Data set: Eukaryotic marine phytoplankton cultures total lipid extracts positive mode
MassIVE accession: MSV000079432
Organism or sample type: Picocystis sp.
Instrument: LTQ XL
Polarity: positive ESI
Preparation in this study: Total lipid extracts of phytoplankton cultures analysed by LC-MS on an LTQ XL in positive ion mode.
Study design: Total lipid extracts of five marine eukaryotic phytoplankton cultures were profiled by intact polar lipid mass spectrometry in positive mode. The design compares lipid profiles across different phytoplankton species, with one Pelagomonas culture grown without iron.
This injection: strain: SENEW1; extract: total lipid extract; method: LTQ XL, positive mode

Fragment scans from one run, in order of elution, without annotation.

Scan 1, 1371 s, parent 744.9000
Mass	Relative
549.5328	8
551.5490	8
571.4288	100
572.4086	47
573.5168	20
602.6088	26
603.5945	27
604.5506	8
725.2266	14
726.2081	10

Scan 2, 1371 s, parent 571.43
Mass	Relative
311.3416	17
313.1661	17
315.3671	28
317.2651	32
479.3270	17
493.4335	8
497.3962	100
498.4918	61
511.4708	25
515.4158	47

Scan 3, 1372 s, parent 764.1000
Mass	Relative
335.1945	9
573.4238	100
574.5259	69
583.4033	12
591.3900	33
621.4477	8
623.4529	7
719.4073	7
745.0207	100
746.1652	42

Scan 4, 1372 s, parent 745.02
Mass	Relative
286.2669	4
313.3328	7
337.2983	10
447.4153	4
538.2471	3
572.9142	15
573.5913	100
644.5432	6
726.6763	6
727.4683	12

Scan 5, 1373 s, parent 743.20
Mass	Relative
313.2799	2
549.4128	2
553.4468	4
571.4206	59
589.3074	2
599.7429	15
600.5107	77
601.4848	100
602.4636	31
724.8951	9

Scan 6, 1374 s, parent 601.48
Mass	Relative
269.2679	3
270.3119	5
271.2391	3
289.2847	2
313.2172	100
314.2416	84
315.3199	11
345.2184	8
367.3522	3
435.4212	2

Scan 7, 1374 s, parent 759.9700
Mass	Relative
569.5252	35
570.4677	36
571.4229	75
587.4623	79
617.5078	78
619.5031	62
683.3470	30
741.4932	100
742.5190	49
743.3301	39

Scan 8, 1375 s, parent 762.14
Mass	Relative
571.5202	66
572.4500	100
573.4435	4
589.5161	12
621.3774	8
719.4201	8
726.2002	5
742.4638	16
743.1446	63
744.0558	61

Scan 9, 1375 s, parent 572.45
Mass	Relative
237.1948	14
261.2298	38
317.2449	41
318.2891	31
480.4774	29
497.4438	54
498.3521	100
512.4351	19
515.4496	29
516.3489	63

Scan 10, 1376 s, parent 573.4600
Mass	Relative
173.0883	33
261.1838	48
262.1334	35
263.2202	58
317.2540	100
318.2536	39
319.3080	34
498.4962	54
499.4423	75
555.2200	60

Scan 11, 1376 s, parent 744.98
Mass	Relative
571.4166	95
572.4272	57
573.4801	17
601.6126	12
602.4850	82
603.5029	100
604.4410	26
666.9197	10
725.2491	14
726.1919	13

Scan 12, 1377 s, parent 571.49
Mass	Relative
159.0355	21
161.0633	21
173.0525	33
261.1682	52
317.1988	97
479.3403	26
497.3775	100
498.4341	35
515.4329	26
553.2844	36

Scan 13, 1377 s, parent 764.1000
Mass	Relative
335.2016	75
565.4437	24
573.4006	58
574.4293	32
583.4063	100
584.4300	43
591.3840	18
727.2905	21
745.0025	70
746.1635	22

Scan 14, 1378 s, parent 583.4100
Mass	Relative
229.1683	29
333.3861	21
335.3399	25
473.5499	22
474.3353	42
491.3533	100
492.4000	83
510.5346	21
565.4130	95
566.4567	90

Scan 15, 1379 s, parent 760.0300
Mass	Relative
280.9871	61
502.7255	30
568.3987	47
571.4843	56
587.4458	73
617.5049	100
619.5301	58
683.0261	40
741.1760	94
742.1888	70

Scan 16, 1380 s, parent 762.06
Mass	Relative
415.1774	4
571.3839	79
572.4449	51
589.4641	12
621.5294	19
717.2525	5
719.4290	22
742.2637	14
743.0793	100
744.2219	23

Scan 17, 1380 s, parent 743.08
Mass	Relative
243.2915	3
261.2083	3
311.3741	4
317.1562	3
354.1622	3
415.3790	11
571.4840	100
711.9823	2
725.5251	17
726.1797	4

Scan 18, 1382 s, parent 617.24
Mass	Relative
177.0682	14
247.1853	24
279.1116	16
291.1701	100
299.1138	20
317.2274	16
335.0713	45
491.2676	42
529.3276	28
573.2302	33

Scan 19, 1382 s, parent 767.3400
Mass	Relative
489.2307	56
490.3087	9
519.2692	32
577.4465	23
587.4471	14
594.4753	12
595.4180	20
625.4736	100
626.4669	39
749.1494	13

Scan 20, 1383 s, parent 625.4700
Mass	Relative
201.1651	2
269.2129	4
339.2411	100
340.2938	11
341.3112	54
342.3624	5

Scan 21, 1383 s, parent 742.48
Mass	Relative
313.2252	4
314.2716	3
599.4858	30
600.4714	100
601.4256	49

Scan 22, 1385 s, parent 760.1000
Mass	Relative
568.3892	30
571.5204	59
587.4575	45
616.9597	26
617.6732	34
619.4626	32
717.3815	33
741.1570	100
742.3754	27
743.0850	27

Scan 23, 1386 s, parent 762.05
Mass	Relative
571.4520	100
572.4366	33
589.4844	13
621.4568	61
639.5458	7
717.3333	6
719.3052	74
742.3122	20
743.1138	89
744.1454	20

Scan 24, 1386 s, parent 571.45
Mass	Relative
173.0392	14
187.0299	17
311.3746	24
315.2798	12
317.3060	45
479.5574	15
497.3893	100
498.3593	25
515.4470	24
552.4401	12

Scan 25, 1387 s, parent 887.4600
Mass	Relative
531.2202	3
591.2333	100
592.3203	9
607.3885	2
609.2254	70
610.2358	12
869.3603	47
870.4736	7

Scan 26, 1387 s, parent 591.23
Mass	Relative
513.3057	2
515.2408	13
531.1973	100
541.2266	2
559.1942	29

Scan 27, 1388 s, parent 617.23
Mass	Relative
235.0917	14
247.2031	28
279.0953	19
291.1447	100
299.1642	18
317.2025	15
335.0540	59
491.1426	60
529.3412	31
573.3026	35

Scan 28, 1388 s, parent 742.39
Mass	Relative
313.2675	5
314.2166	3
599.4636	59
600.4969	100
601.4460	60

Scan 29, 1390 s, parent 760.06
Mass	Relative
281.0884	29
456.2999	36
568.4952	56
587.4163	64
617.4860	100
618.5715	36
619.5138	80
717.3636	86
741.3541	42
743.3322	34

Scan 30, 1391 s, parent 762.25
Mass	Relative
571.3658	27
572.4479	85
573.5336	15
589.3895	24
621.4269	89
622.4277	16
719.3600	100
720.4669	20
743.1266	32
744.0610	58

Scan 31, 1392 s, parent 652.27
Mass	Relative
519.1754	28
520.1949	13
550.2304	7
564.2207	39
565.2291	14
578.2123	21
579.2922	100
580.2328	42
581.2437	6
608.2906	5

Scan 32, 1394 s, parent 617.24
Mass	Relative
247.2303	27
279.1647	16
291.2493	100
299.1362	21
317.2835	17
335.1340	45
403.2103	14
491.1957	50
529.2722	27
573.2628	25

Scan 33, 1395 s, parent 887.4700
Mass	Relative
591.1794	100
592.2687	30
607.2789	9
608.4237	15
609.2357	60
610.2274	29
748.2836	10
868.8345	13
869.5073	46
870.3663	22

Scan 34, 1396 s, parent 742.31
Mass	Relative
313.3008	6
314.2857	2
599.4720	100
600.4868	78
601.4379	43

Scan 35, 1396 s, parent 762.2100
Mass	Relative
335.2774	58
565.3788	24
571.4635	22
572.4765	72
573.4969	61
583.3862	100
621.3107	57
719.3819	54
744.0898	52
745.2278	33

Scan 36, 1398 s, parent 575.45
Mass	Relative
175.1785	18
221.1617	13
239.0879	58
245.2141	32
249.1076	11
263.2380	87
301.2911	16
313.3456	17
319.2652	100
501.5781	46

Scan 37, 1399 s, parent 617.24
Mass	Relative
247.2446	27
265.0485	17
279.0438	18
291.2274	100
299.1972	19
317.1708	20
335.1653	54
491.0962	52
529.2017	33
573.2916	29

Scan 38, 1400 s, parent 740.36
Mass	Relative
313.2220	8
456.3693	6
474.4047	6
482.3986	3
597.4850	22
598.5605	28
599.4833	100

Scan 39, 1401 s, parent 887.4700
Mass	Relative
531.2563	4
591.2269	100
609.2584	57
610.3041	3
869.3633	49

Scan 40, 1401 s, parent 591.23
Mass	Relative
513.3934	2
515.2794	11
516.2560	3
531.2184	100
532.2479	19
559.1929	24
560.2534	5

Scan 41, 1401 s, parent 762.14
Mass	Relative
456.3640	59
474.3597	67
571.4144	43
572.4356	64
619.4590	35
621.4394	100
717.3427	60
719.3457	76
743.1023	47
744.0864	40

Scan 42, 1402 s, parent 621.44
Mass	Relative
261.1132	31
267.2370	47
269.0938	65
327.2713	28
334.8241	100
336.7010	79
361.2544	31
389.3621	24
599.4830	40
605.0656	47

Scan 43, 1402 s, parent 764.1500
Mass	Relative
335.2070	71
565.4105	21
574.5033	23
583.3791	100
584.4363	60
621.4579	56
622.5859	30
623.4583	70
719.3696	40
745.0388	28

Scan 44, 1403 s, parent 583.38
Mass	Relative
231.1063	9
335.3008	26
337.2712	9
473.2284	22
474.4901	16
491.3497	68
492.3331	30
509.3550	18
565.4608	100
566.4814	35

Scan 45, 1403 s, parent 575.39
Mass	Relative
174.9603	20
235.0199	9
239.1708	55
245.2007	30
263.1573	94
301.2332	12
313.1802	22
319.2435	100
501.4001	23
519.3649	17

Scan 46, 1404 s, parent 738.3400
Mass	Relative
236.1188	3
313.2679	6
456.3327	15
457.4228	4
474.3074	17
475.3893	4
482.3379	8
500.5043	5
597.4586	100

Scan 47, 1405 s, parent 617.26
Mass	Relative
177.0902	17
247.1911	27
279.1272	16
291.2639	100
299.2141	28
317.2302	15
335.1558	59
491.1492	52
529.1940	35
573.1893	39

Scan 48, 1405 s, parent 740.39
Mass	Relative
313.2474	8
456.3295	15
457.4074	5
474.3494	14
475.4293	5
482.3264	8
500.3348	6
597.4918	17
598.4800	43
599.4298	100

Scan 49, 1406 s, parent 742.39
Mass	Relative
313.2187	5
314.2803	3
457.3719	3
458.4826	3
475.5494	3
599.4444	68
600.4687	100
601.4537	59

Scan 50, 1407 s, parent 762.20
Mass	Relative
456.3691	69
474.3847	75
504.2775	42
522.3275	27
572.4313	31
619.4183	44
621.4243	100
717.2688	53
719.3918	42
744.1256	23

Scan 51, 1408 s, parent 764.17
Mass	Relative
482.3393	20
500.3461	17
573.4827	17
574.4783	29
621.3920	100
622.4212	43
623.4406	92
719.3171	35
720.4011	15
745.1292	18

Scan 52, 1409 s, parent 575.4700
Mass	Relative
175.1526	17
189.1644	17
221.0711	10
239.0769	43
245.1901	21
263.2466	100
313.3466	30
314.3297	28
319.2896	89
501.4935	44

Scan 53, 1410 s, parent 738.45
Mass	Relative
236.0964	4
313.2765	6
456.3666	23
457.4246	6
474.3813	25
475.4278	6
480.3334	5
482.3734	10
500.4128	6
597.3920	100

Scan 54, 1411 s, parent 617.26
Mass	Relative
177.1090	16
247.1624	27
279.0955	15
291.2134	100
299.1691	24
317.3018	18
335.0930	61
491.2369	48
529.2487	32
573.2742	37

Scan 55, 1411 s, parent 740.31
Mass	Relative
313.3457	8
456.3535	22
457.4655	7
474.3785	25
475.4656	9
482.3050	13
500.3017	9
597.4302	43
598.4485	58
599.4147	100

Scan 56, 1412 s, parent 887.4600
Mass	Relative
591.2255	100
592.2480	27
607.2608	16
608.1808	17
609.2213	86
610.2387	26
747.6225	10
868.9290	14
869.5591	55
870.4760	14

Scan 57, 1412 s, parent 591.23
Mass	Relative
485.1696	2
513.1489	2
515.2252	14
516.3411	3
531.2128	100
532.2723	16
559.2134	35
560.3039	5

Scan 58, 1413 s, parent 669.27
Mass	Relative
265.1167	35
299.1330	52
309.0939	42
343.0666	71
353.1638	31
371.1178	29
415.2930	26
459.2032	100
581.3946	43
625.2563	59

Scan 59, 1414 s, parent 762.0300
Mass	Relative
456.3577	69
474.3684	66
504.3678	38
522.3364	23
571.4230	20
619.4208	45
621.4348	100
717.2775	50
718.3734	19
719.4710	34

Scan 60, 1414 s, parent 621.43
Mass	Relative
203.2116	3
241.2541	5
247.2677	3
267.1188	4
269.2311	6
319.2504	3
335.2644	100
336.2797	11
337.2704	69
591.6597	5

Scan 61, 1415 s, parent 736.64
Mass	Relative
236.1843	18
456.3649	99
457.4006	25
474.3536	100
475.3688	26
480.2958	55
481.3630	14
498.3700	32
499.4233	8
595.3768	7

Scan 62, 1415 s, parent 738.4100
Mass	Relative
236.0853	9
456.3953	48
457.3890	13
474.3634	52
475.3890	13
480.3734	16
482.3806	12
498.3655	10
500.3628	6
597.4163	100

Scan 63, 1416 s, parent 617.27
Mass	Relative
177.1268	18
235.1540	16
247.1241	34
291.2677	100
299.1465	17
317.2132	16
335.0952	58
491.1133	44
529.2678	39
573.3713	30

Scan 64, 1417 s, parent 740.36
Mass	Relative
313.2498	8
456.3635	20
457.4343	7
474.3795	23
475.3900	10
482.3809	14
500.4595	8
597.4484	47
598.4297	54
599.4376	100

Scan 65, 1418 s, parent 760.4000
Mass	Relative
236.1804	22
456.3947	94
457.3734	25
474.3659	100
502.3624	25
504.4206	40
522.3864	21
619.4477	48
671.5191	36
717.3045	41

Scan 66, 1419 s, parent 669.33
Mass	Relative
221.0453	29
264.9978	38
299.1591	63
309.1396	31
343.1282	80
353.2141	18
459.2352	100
537.3207	14
581.3412	34
625.3074	48

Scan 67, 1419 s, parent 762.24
Mass	Relative
456.3906	50
474.3895	53
480.3660	20
482.3909	19
504.3927	30
619.4493	53
620.4266	25
621.3855	100
717.3323	36
719.3611	28

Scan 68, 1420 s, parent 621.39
Mass	Relative
173.0747	4
187.0667	5
201.1084	5
261.3155	4
269.3231	8
335.1647	100
336.1633	27
337.2353	65
457.3488	4
591.6343	8

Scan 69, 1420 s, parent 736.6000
Mass	Relative
236.1188	18
456.3488	94
457.3822	26
474.3756	100
475.4425	24
480.2748	51
481.3414	13
498.3660	32
499.3732	7
500.3892	6

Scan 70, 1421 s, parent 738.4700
Mass	Relative
236.1248	11
456.3307	59
457.3509	22
474.3732	63
475.3428	26
480.3627	25
481.3052	14
482.3650	14
498.3108	16
597.4155	100

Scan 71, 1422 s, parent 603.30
Mass	Relative
177.1307	18
233.1156	28
235.1252	19
277.1979	100
279.0645	21
299.1583	21
321.1089	63
491.2584	87
515.2751	34
559.3397	36

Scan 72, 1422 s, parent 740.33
Mass	Relative
313.2880	11
456.3647	23
457.4169	10
474.4287	24
475.4318	12
482.4106	14
500.4194	9
597.4831	100
598.4579	58
599.4545	88

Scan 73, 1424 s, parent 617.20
Mass	Relative
247.2433	21
291.1766	100
299.1187	18
309.0862	19
317.2520	15
335.1930	44
485.2393	14
491.2007	50
529.2684	35
573.2260	35

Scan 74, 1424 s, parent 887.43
Mass	Relative
531.2766	4
591.2560	100
592.2736	17
607.2286	2
608.4529	5
609.2479	59
610.2449	12
869.3693	48
870.3932	12

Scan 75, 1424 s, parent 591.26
Mass	Relative
485.1678	4
487.1890	5
503.4791	3
515.3889	13
516.4561	4
531.1927	100
532.2595	29
559.2490	42

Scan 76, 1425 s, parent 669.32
Mass	Relative
265.0909	27
299.1018	46
309.1116	30
343.0975	57
353.1515	21
371.2946	16
415.2883	17
459.1854	100
581.3295	47
625.3002	47

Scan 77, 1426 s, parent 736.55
Mass	Relative
236.1192	20
456.3334	99
457.3381	38
474.3530	100
475.3528	35
479.5592	15
480.3470	44
481.3146	13
498.3459	31
499.3203	7

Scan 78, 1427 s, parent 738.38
Mass	Relative
236.1472	19
456.3930	89
457.3885	26
474.3717	97
475.3553	28
480.3278	47
481.3785	13
482.3975	15
498.3151	29
597.3924	100

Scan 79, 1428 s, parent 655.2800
Mass	Relative
221.0527	24
265.0715	18
285.1309	43
309.0873	21
329.0178	51
353.1698	18
435.2456	15
459.2282	100
567.3736	31
611.3912	49

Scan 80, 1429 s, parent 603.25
Mass	Relative
177.1088	20
221.1118	18
233.1540	30
235.0829	20
277.1132	100
321.0888	61
403.1879	19
491.1602	87
515.1912	25
559.3021	33

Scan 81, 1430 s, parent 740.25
Mass	Relative
313.2672	9
456.3802	19
457.4164	9
474.3857	21
475.3970	11
482.3806	12
500.4225	8
597.4191	100
598.4411	53
599.4301	93

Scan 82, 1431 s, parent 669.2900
Mass	Relative
221.1534	17
265.0829	30
299.1392	55
309.1649	22
343.1512	87
353.0914	25
459.3054	100
537.2159	14
581.3660	48
625.3765	44

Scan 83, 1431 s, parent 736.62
Mass	Relative
236.1362	22
456.3889	99
457.3581	51
474.3854	100
475.3692	49
479.4072	19
480.3606	46
481.3677	10
497.3350	12
498.4041	30

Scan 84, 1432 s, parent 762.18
Mass	Relative
456.3627	34
474.4297	36
572.3874	45
583.4458	35
619.4420	100
620.4815	55
621.4030	81
717.3229	30
719.3391	31
744.1105	35

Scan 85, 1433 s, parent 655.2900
Mass	Relative
221.1011	20
265.0517	35
285.1045	44
309.1227	18
329.0536	60
353.0625	15
415.1227	24
459.2557	100
567.2496	40
611.2586	53

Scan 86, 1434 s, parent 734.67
Mass	Relative
236.1133	17
456.3472	91
457.3271	24
474.3675	100
475.3480	21
478.3380	53
479.4093	13
496.2806	35
497.4082	10
593.2800	3

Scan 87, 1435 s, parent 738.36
Mass	Relative
236.0886	13
456.3769	76
457.3709	26
474.3220	80
475.3552	27
480.2508	42
481.3577	12
482.3624	12
498.3814	23
597.4395	100

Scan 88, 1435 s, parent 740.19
Mass	Relative
313.2368	10
456.3663	14
457.4261	7
474.3798	17
475.4310	7
482.3727	10
500.3439	8
597.4163	100
598.4443	50
599.4482	98

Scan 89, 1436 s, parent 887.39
Mass	Relative
531.2873	4
591.2592	100
609.2368	52
869.3501	49

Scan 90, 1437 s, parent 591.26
Mass	Relative
485.2101	2
513.2495	3
515.2644	13
531.1793	100
541.1852	3
559.1911	30

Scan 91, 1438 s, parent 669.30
Mass	Relative
221.1255	33
265.0662	32
299.0621	45
309.0866	33
343.1209	68
353.1539	16
371.2220	18
459.2477	100
581.2138	46
625.2844	57

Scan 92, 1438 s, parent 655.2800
Mass	Relative
221.0714	21
265.1125	39
285.1124	50
309.1472	30
329.0817	72
353.0814	22
371.2876	26
459.2830	100
567.3124	54
611.2285	43

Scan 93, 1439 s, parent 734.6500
Mass	Relative
236.1281	20
456.3197	99
457.3570	25
474.3531	100
475.3572	24
478.2899	56
479.3256	15
496.2834	34
497.3256	9
593.5013	3

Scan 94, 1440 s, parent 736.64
Mass	Relative
236.0967	21
456.3817	96
457.3912	55
474.3783	100
475.3726	66
478.2879	17
479.3734	26
480.3525	44
497.4191	19
498.3841	26

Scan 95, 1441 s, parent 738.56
Mass	Relative
236.0933	7
456.3904	29
457.3716	21
474.3591	27
475.3686	22
480.4403	7
481.3713	10
482.3372	10
500.3213	8
597.3624	100

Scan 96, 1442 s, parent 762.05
Mass	Relative
456.3440	48
474.4504	47
571.3839	29
619.4142	100
620.5500	49
621.4486	73
639.7068	36
717.3564	33
719.3819	30
743.0067	40

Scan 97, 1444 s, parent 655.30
Mass	Relative
221.1210	27
265.0872	31
285.2303	54
309.1587	22
329.1520	68
353.1592	15
415.2446	18
459.1845	100
567.3245	44
611.3887	32

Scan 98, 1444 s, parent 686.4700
Mass	Relative
343.0972	8
428.3333	17
446.3647	11
456.3814	20
457.3713	7
459.2699	8
474.3694	26
475.3869	8
669.2700	100
670.2820	8

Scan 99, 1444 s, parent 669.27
Mass	Relative
221.1017	22
265.0907	39
299.1587	65
309.2042	42
343.2216	84
353.1426	20
459.2397	100
537.2250	26
581.4085	47
625.2856	48

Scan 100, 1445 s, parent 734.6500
Mass	Relative
236.0972	18
456.3564	96
457.3852	25
474.3179	100
475.3232	26
478.2711	59
479.4246	15
496.2950	35
497.3778	10
593.4683	4
